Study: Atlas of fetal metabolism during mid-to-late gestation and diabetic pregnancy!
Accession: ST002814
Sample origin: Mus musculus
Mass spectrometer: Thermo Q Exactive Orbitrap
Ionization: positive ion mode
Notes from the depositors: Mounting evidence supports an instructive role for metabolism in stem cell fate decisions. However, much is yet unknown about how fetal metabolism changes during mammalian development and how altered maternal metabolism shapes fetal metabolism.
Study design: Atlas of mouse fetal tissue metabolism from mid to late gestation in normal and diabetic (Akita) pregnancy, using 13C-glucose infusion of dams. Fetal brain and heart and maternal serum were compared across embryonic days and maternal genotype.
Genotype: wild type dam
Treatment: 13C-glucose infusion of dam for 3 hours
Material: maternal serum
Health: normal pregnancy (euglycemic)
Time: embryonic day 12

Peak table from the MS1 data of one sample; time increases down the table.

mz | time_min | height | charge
175.144 | 10.76 | 5.1e4 | -
287.002 | 10.76 | 4.0e4 | -
268.065 | 10.76 | 4.0e4 | -
291.957 | 10.76 | 3.0e4 | -
214.074 | 10.76 | 2.6e4 | -
256.042 | 10.76 | 2.5e4 | -
175.023 | 10.76 | 2.5e4 | -
326.932 | 10.76 | 1.7e4 | -
233.999 | 10.76 | 1.7e4 | -
341.002 | 10.76 | 1.7e4 | -
139.002 | 10.76 | 1.7e4 | -
129.018 | 10.76 | 1.7e4 | -
502.955 | 10.76 | 1.6e4 | -
148.032 | 10.76 | 1.6e4 | -
366.924 | 10.76 | 1.5e4 | -
523.070 | 10.76 | 1.4e4 | -
269.069 | 10.76 | 1.4e4 | -
398.954 | 10.76 | 1.3e4 | -
393.999 | 10.76 | 9.1e3 | -
500.034 | 10.76 | 8.9e3 | -
505.965 | 10.76 | 8.5e3 | -
362.984 | 10.76 | 7.7e3 | -
315.094 | 10.76 | 6.8e3 | -
622.004 | 10.76 | 6.4e3 | -
251.069 | 10.76 | 5.9e3 | -
254.978 | 10.76 | 5.8e3 | -
171.120 | 10.76 | 5.3e3 | -
154.086 | 10.76 | 5.3e3 | -
315.148 | 10.76 | 4.9e3 | -
236.997 | 10.82 | 1.5e5 | -
429.023 | 10.82 | 8.8e4 | -
430.027 | 10.82 | 4.8e4 | -
238.001 | 10.82 | 4.3e4 | -
431.030 | 10.82 | 4.1e4 | -
252.971 | 10.82 | 2.9e4 | -
239.004 | 10.82 | 2.9e4 | -
432.033 | 10.82 | 2.5e4 | -
215.051 | 10.82 | 2.0e4 | -
531.153 | 10.82 | 1.8e4 | -
212.178 | 10.82 | 1.7e4 | -
351.102 | 10.82 | 1.5e4 | -
444.997 | 10.82 | 1.3e4 | -
433.037 | 10.82 | 1.3e4 | -
334.974 | 10.82 | 1.3e4 | -
240.007 | 10.82 | 1.2e4 | -
292.992 | 10.82 | 1.1e4 | -
235.003 | 10.82 | 9.6e3 | -
253.974 | 10.82 | 9.3e3 | -
179.048 | 10.82 | 7.7e3 | -
212.053 | 10.82 | 7.2e3 | -
448.084 | 10.82 | 7.0e3 | -
181.089 | 10.82 | 6.1e3 | -
142.122 | 10.82 | 5.9e3 | -
172.109 | 10.82 | 5.1e3 | -
253.179 | 10.82 | 5.0e3 | -
213.120 | 10.87 | 4.9e4 | -
451.004 | 10.87 | 8.5e3 | -
133.057 | 10.93 | 2.5e4 | -
347.104 | 10.93 | 2.0e4 | 1
258.979 | 10.93 | 1.5e4 | -
357.248 | 10.93 | 1.5e4 | -
310.929 | 10.93 | 1.1e4 | -
115.087 | 10.98 | 3.5e5 | 1
344.183 | 10.98 | 4.3e4 | -
134.094 | 10.98 | 2.7e4 | -
177.087 | 10.98 | 2.6e4 | -
136.107 | 10.98 | 2.5e4 | -
171.053 | 10.98 | 1.7e4 | -
70.066 | 10.98 | 1.3e4 | -
421.037 | 10.98 | 1.0e4 | -
425.186 | 10.98 | 9.5e3 | -
399.055 | 10.98 | 7.0e3 | -
369.087 | 10.98 | 6.5e3 | -
155.079 | 11.04 | 2.0e5 | 1
163.107 | 11.04 | 5.3e4 | -
177.060 | 11.04 | 4.2e4 | -
133.114 | 11.04 | 3.4e4 | -
133.137 | 11.04 | 3.0e4 | -
337.060 | 11.04 | 1.6e4 | -
275.037 | 11.04 | 1.4e4 | -
253.055 | 11.04 | 1.1e4 | -
185.089 | 11.04 | 7.9e3 | -
116.085 | 11.04 | 7.5e3 | -
217.053 | 11.04 | 7.3e3 | -
116.103 | 11.04 | 7.2e3 | -
133.104 | 11.04 | 5.7e3 | -
435.037 | 11.04 | 4.3e3 | -
117.139 | 11.04 | 3.5e3 | -
72.081 | 11.10 | 5.5e3 | -
356.955 | 11.16 | 6.6e3 | -
343.113 | 11.22 | 2.6e4 | -
212.015 | 11.22 | 1.6e4 | -
218.149 | 11.22 | 5.8e3 | -
189.134 | 11.27 | 1.5e5 | 1
523.996 | 11.27 | 6.7e4 | 1
161.075 | 11.27 | 1.7e4 | -
545.978 | 11.27 | 1.7e4 | -
278.210 | 11.27 | 4.1e3 | -
161.183 | 11.33 | 3.2e4 | -
410.029 | 11.33 | 1.2e4 | -
330.071 | 11.33 | 9.1e3 | -
161.100 | 11.33 | 6.7e3 | -
221.073 | 11.33 | 3.7e3 | -
183.110 | 11.39 | 2.2e5 | 1
205.092 | 11.39 | 7.5e4 | -
404.173 | 11.39 | 7.0e4 | 1
130.086 | 11.39 | 4.9e4 | -
281.086 | 11.39 | 4.7e4 | -
372.215 | 11.39 | 3.9e4 | -
162.125 | 11.39 | 3.2e4 | -
144.101 | 11.39 | 2.6e4 | -
303.068 | 11.39 | 1.9e4 | -
199.084 | 11.39 | 1.5e4 | -
205.118 | 11.39 | 1.3e4 | -
177.126 | 11.39 | 1.1e4 | -
245.084 | 11.39 | 1.1e4 | -
375.136 | 11.39 | 1.0e4 | -
221.066 | 11.39 | 9.2e3 | -
359.063 | 11.39 | 8.5e3 | -
341.002 | 11.39 | 8.1e3 | -
116.107 | 11.39 | 6.6e3 | -
115.075 | 11.39 | 5.4e3 | -
150.076 | 11.39 | 5.3e3 | -
432.011 | 11.39 | 5.2e3 | -
288.195 | 11.39 | 4.5e3 | -
164.136 | 11.39 | 4.4e3 | -
189.122 | 11.39 | 4.4e3 | -
331.001 | 11.39 | 3.9e3 | -
200.164 | 11.39 | 3.7e3 | -
246.242 | 11.39 | 3.4e3 | -
161.105 | 11.45 | 3.2e4 | -
177.163 | 11.45 | 1.1e4 | -
161.156 | 11.45 | 7.8e3 | -
177.093 | 11.45 | 7.4e3 | -
216.066 | 11.45 | 5.2e3 | -
182.093 | 11.45 | 4.8e3 | -
172.169 | 11.45 | 4.8e3 | -
180.101 | 11.45 | 4.3e3 | -
151.086 | 11.45 | 4.3e3 | -
138.055 | 11.45 | 4.2e3 | -
168.096 | 11.45 | 3.9e3 | -
261.120 | 11.51 | 1.5e4 | -
157.170 | 11.51 | 7.7e3 | -
171.088 | 11.51 | 7.2e3 | -
160.068 | 11.51 | 7.1e3 | -
160.129 | 11.51 | 7.0e3 | -
183.974 | 11.51 | 6.2e3 | -
236.898 | 11.51 | 6.0e3 | -
297.060 | 11.51 | 5.8e3 | -
190.143 | 11.51 | 5.2e3 | -
196.080 | 11.51 | 4.9e3 | -
212.137 | 11.51 | 4.5e3 | -
226.097 | 11.51 | 4.4e3 | -
186.123 | 11.51 | 4.1e3 | -
216.122 | 11.51 | 4.0e3 | -
250.037 | 11.57 | 2.1e4 | -
158.922 | 11.57 | 1.9e4 | -
300.891 | 11.57 | 9.9e3 | -
209.068 | 11.57 | 6.8e3 | -
273.959 | 11.57 | 6.3e3 | -
492.986 | 11.57 | 6.1e3 | -
432.885 | 11.57 | 4.2e3 | -
240.170 | 11.57 | 4.0e3 | -
251.977 | 11.57 | 3.9e3 | -
142.948 | 11.63 | 1.4e5 | -
164.930 | 11.63 | 5.2e4 | -
193.094 | 11.63 | 3.7e4 | -
332.053 | 11.63 | 1.4e4 | -
240.924 | 11.63 | 1.3e4 | -
262.906 | 11.63 | 1.2e4 | -
177.039 | 11.63 | 1.2e4 | -
242.906 | 11.63 | 1.1e4 | -
178.099 | 11.63 | 1.0e4 | -
177.094 | 11.63 | 9.3e3 | -
202.068 | 11.63 | 7.3e3 | -
160.108 | 11.63 | 6.7e3 | -
274.993 | 11.63 | 6.6e3 | -
346.980 | 11.63 | 6.3e3 | -
78.956 | 11.63 | 5.3e3 | -
276.920 | 11.63 | 5.3e3 | -
340.883 | 11.63 | 5.1e3 | -
140.959 | 11.63 | 5.1e3 | -
106.972 | 11.63 | 4.0e3 | -
128.953 | 11.69 | 6.0e4 | -
220.925 | 11.69 | 3.9e4 | -
144.927 | 11.69 | 3.1e4 | -
168.946 | 11.69 | 2.0e4 | -
180.903 | 11.69 | 1.4e4 | -
322.909 | 11.69 | 1.3e4 | -
354.035 | 11.69 | 1.2e4 | -
297.960 | 11.69 | 1.2e4 | -
318.937 | 11.69 | 1.1e4 | -
353.025 | 11.69 | 9.5e3 | -
380.893 | 11.69 | 9.2e3 | -
375.937 | 11.69 | 9.0e3 | -
186.911 | 11.69 | 8.9e3 | -
324.898 | 11.69 | 7.9e3 | -
302.916 | 11.69 | 7.7e3 | -
198.000 | 11.69 | 7.4e3 | -
166.974 | 11.69 | 7.3e3 | -
190.097 | 11.69 | 6.9e3 | -
184.919 | 11.69 | 6.7e3 | -
215.076 | 11.69 | 5.4e3 | -
280.934 | 11.69 | 5.4e3 | -
246.921 | 11.69 | 5.2e3 | -
351.936 | 11.69 | 5.2e3 | -
296.050 | 11.69 | 5.1e3 | -
300.927 | 11.69 | 5.0e3 | -
219.982 | 11.69 | 4.9e3 | -
123.117 | 11.69 | 4.7e3 | -
298.901 | 11.69 | 4.6e3 | -
218.935 | 11.69 | 4.5e3 | -
164.920 | 11.69 | 4.4e3 | -
127.075 | 11.69 | 3.6e3 | -
256.058 | 11.75 | 2.0e4 | -
396.914 | 11.75 | 1.3e4 | -
400.886 | 11.75 | 1.3e4 | -
391.959 | 11.75 | 1.2e4 | -
313.982 | 11.75 | 1.2e4 | -
244.932 | 11.75 | 8.0e3 | -
402.874 | 11.75 | 7.7e3 | -
212.032 | 11.75 | 7.4e3 | -
418.072 | 11.75 | 6.9e3 | -
418.891 | 11.75 | 4.1e3 | -
370.980 | 11.75 | 4.0e3 | -
220.177 | 11.75 | 4.0e3 | -
117.066 | 11.75 | 3.9e3 | -
325.159 | 11.81 | 1.5e4 | -
413.117 | 11.81 | 1.2e4 | -
320.926 | 11.81 | 5.7e3 | -
162.906 | 11.81 | 5.7e3 | -
434.036 | 11.81 | 4.7e3 | -
197.016 | 11.87 | 1.2e4 | -
177.112 | 11.87 | 8.8e3 | -
84.081 | 11.93 | 4.5e4 | -
257.152 | 11.98 | 1.2e5 | -
289.052 | 11.98 | 6.6e4 | -
284.196 | 11.98 | 4.1e4 | -
345.047 | 11.98 | 2.6e4 | -
388.188 | 11.98 | 2.5e4 | -
311.034 | 11.98 | 1.7e4 | -
413.070 | 11.98 | 1.2e4 | -
193.133 | 11.98 | 1.2e4 | -
147.158 | 12.04 | 1.5e5 | -
246.180 | 12.04 | 1.2e5 | -
435.157 | 12.04 | 6.0e4 | -
361.120 | 12.04 | 3.0e4 | -
204.134 | 12.04 | 2.8e4 | -
169.036 | 12.04 | 2.2e4 | -
402.163 | 12.04 | 2.2e4 | -
457.139 | 12.04 | 2.1e4 | -
171.099 | 12.04 | 2.1e4 | -
174.112 | 12.04 | 1.5e4 | -
595.124 | 12.04 | 1.3e4 | -
147.107 | 12.10 | 4.0e5 | -
191.102 | 12.10 | 3.9e5 | 1
147.106 | 12.10 | 3.7e5 | -
147.134 | 12.10 | 2.8e5 | 1
337.181 | 12.10 | 2.6e5 | 1
185.068 | 12.10 | 2.3e5 | -
129.102 | 12.10 | 1.6e5 | -
147.103 | 12.10 | 1.5e5 | -
359.163 | 12.10 | 1.2e5 | 1
147.101 | 12.10 | 9.0e4 | -
267.070 | 12.10 | 7.9e4 | -
130.069 | 12.10 | 4.2e4 | -
413.175 | 12.10 | 4.0e4 | -
413.163 | 12.10 | 3.8e4 | -
340.188 | 12.10 | 3.6e4 | -
483.286 | 12.10 | 3.0e4 | -
112.076 | 12.10 | 2.9e4 | -
130.091 | 12.10 | 2.8e4 | -
74.024 | 12.10 | 2.4e4 | -
187.066 | 12.10 | 2.3e4 | -
375.136 | 12.10 | 1.9e4 | -
130.081 | 12.10 | 1.9e4 | -
527.249 | 12.10 | 1.7e4 | -
397.190 | 12.10 | 1.7e4 | -
351.044 | 12.10 | 1.6e4 | -
170.091 | 12.10 | 1.3e4 | -
331.172 | 12.10 | 1.3e4 | -
113.060 | 12.10 | 8.6e3 | -
475.167 | 12.15 | 5.9e4 | -
207.050 | 12.15 | 5.6e4 | -
369.055 | 12.15 | 5.1e4 | -
447.032 | 12.15 | 3.3e4 | -
212.105 | 12.15 | 3.2e4 | -
347.073 | 12.15 | 2.8e4 | -
207.091 | 12.15 | 2.7e4 | -
380.180 | 12.15 | 2.4e4 | -
515.160 | 12.15 | 2.4e4 | -
439.201 | 12.15 | 2.3e4 | -
561.256 | 12.15 | 2.1e4 | -
493.178 | 12.15 | 2.0e4 | -
505.268 | 12.15 | 1.9e4 | -
555.134 | 12.15 | 1.8e4 | -
391.184 | 12.15 | 1.8e4 | -
581.249 | 12.15 | 1.6e4 | -
128.070 | 12.15 | 1.6e4 | -
615.119 | 12.15 | 1.4e4 | -
583.238 | 12.15 | 1.2e4 | -
131.083 | 12.15 | 1.2e4 | -
291.078 | 12.15 | 1.1e4 | -
305.026 | 12.15 | 1.0e4 | -
368.058 | 12.15 | 9.8e3 | -
147.095 | 12.20 | 2.6e5 | 1
147.124 | 12.20 | 8.1e4 | -
174.123 | 12.20 | 5.5e4 | -
169.117 | 12.20 | 2.4e4 | -
317.217 | 12.20 | 2.3e4 | -
212.103 | 12.20 | 2.2e4 | -
169.152 | 12.20 | 2.0e4 | -
225.089 | 12.20 | 1.9e4 | -
273.067 | 12.20 | 1.8e4 | -
139.111 | 12.20 | 1.4e4 | -
449.020 | 12.20 | 1.2e4 | -
525.008 | 12.20 | 1.1e4 | -
184.133 | 12.20 | 9.5e3 | -
173.109 | 12.26 | 4.2e4 | -
469.014 | 12.26 | 2.3e4 | -
285.068 | 12.26 | 1.6e4 | -
325.142 | 12.26 | 1.3e4 | -
416.026 | 12.26 | 1.1e4 | -
290.268 | 12.26 | 1.1e4 | -
231.068 | 12.32 | 4.0e4 | -
363.045 | 12.32 | 2.4e4 | -
431.010 | 12.32 | 1.4e4 | -
212.058 | 12.38 | 3.1e4 | -
180.159 | 12.49 | 2.4e4 | -
365.187 | 12.49 | 1.7e4 | -
175.140 | 12.54 | 1.3e5 | -
175.106 | 12.54 | 5.3e4 | -
212.061 | 12.54 | 3.8e4 | -
317.058 | 12.54 | 2.9e4 | -
253.095 | 12.54 | 2.4e4 | -
343.205 | 12.54 | 1.7e4 | -
146.980 | 12.54 | 1.5e4 | -
74.023 | 12.54 | 1.4e4 | -
156.101 | 12.54 | 1.4e4 | -
141.091 | 12.54 | 1.4e4 | -
101.071 | 12.54 | 1.1e4 | -
185.117 | 12.54 | 1.0e4 | -
191.110 | 12.54 | 9.5e3 | -
160.133 | 12.54 | 9.2e3 | -
401.246 | 12.54 | 8.9e3 | -
191.127 | 12.54 | 8.6e3 | -
200.183 | 12.54 | 8.2e3 | -
349.229 | 12.60 | 3.8e5 | 1
386.205 | 12.60 | 3.1e5 | 1
371.211 | 12.60 | 2.4e5 | 1
219.082 | 12.60 | 2.4e5 | 1
158.092 | 12.60 | 1.8e5 | 1
178.128 | 12.60 | 1.6e5 | -
219.108 | 12.60 | 1.4e5 | 1
393.193 | 12.60 | 7.3e4 | -
213.074 | 12.60 | 7.3e4 | -
70.065 | 12.60 | 6.7e4 | -
295.076 | 12.60 | 6.1e4 | -
130.097 | 12.60 | 4.0e4 | -
179.131 | 12.60 | 3.9e4 | -
179.090 | 12.60 | 3.8e4 | -
235.056 | 12.60 | 3.7e4 | -
259.074 | 12.60 | 3.5e4 | -
408.187 | 12.60 | 2.9e4 | -
235.097 | 12.60 | 2.4e4 | -
475.037 | 12.60 | 1.9e4 | -
195.087 | 12.60 | 1.7e4 | -
87.079 | 12.60 | 1.6e4 | -
157.108 | 12.60 | 1.6e4 | -
452.320 | 12.60 | 1.5e4 | -
313.074 | 12.60 | 1.4e4 | -
168.123 | 12.60 | 1.3e4 | -
227.211 | 12.60 | 1.1e4 | -
244.190 | 12.60 | 9.6e3 | -
175.091 | 12.65 | 2.8e5 | 1
175.125 | 12.65 | 1.9e5 | -
175.151 | 12.65 | 9.2e4 | -
175.103 | 12.65 | 7.7e4 | -
175.137 | 12.65 | 6.8e4 | -
175.131 | 12.65 | 6.5e4 | -
201.115 | 12.65 | 3.9e4 | -
212.064 | 12.65 | 3.0e4 | -
213.094 | 12.65 | 2.5e4 | -
198.096 | 12.65 | 2.2e4 | -
379.050 | 12.65 | 2.1e4 | -
391.051 | 12.65 | 1.9e4 | -
180.074 | 12.65 | 1.5e4 | -
169.133 | 12.65 | 1.4e4 | -
73.063 | 12.65 | 1.4e4 | -
332.184 | 12.65 | 1.3e4 | -
375.079 | 12.65 | 1.3e4 | -
280.161 | 12.65 | 1.1e4 | -
166.086 | 12.65 | 1.0e4 | -
139.050 | 12.65 | 1.0e4 | -
202.107 | 12.65 | 9.0e3 | -
220.181 | 12.65 | 8.9e3 | -
153.090 | 12.65 | 8.2e3 | -
175.094 | 12.71 | 3.5e5 | 1
897.830 | 12.71 | 1.6e5 | 2
175.055 | 12.71 | 1.6e5 | 1
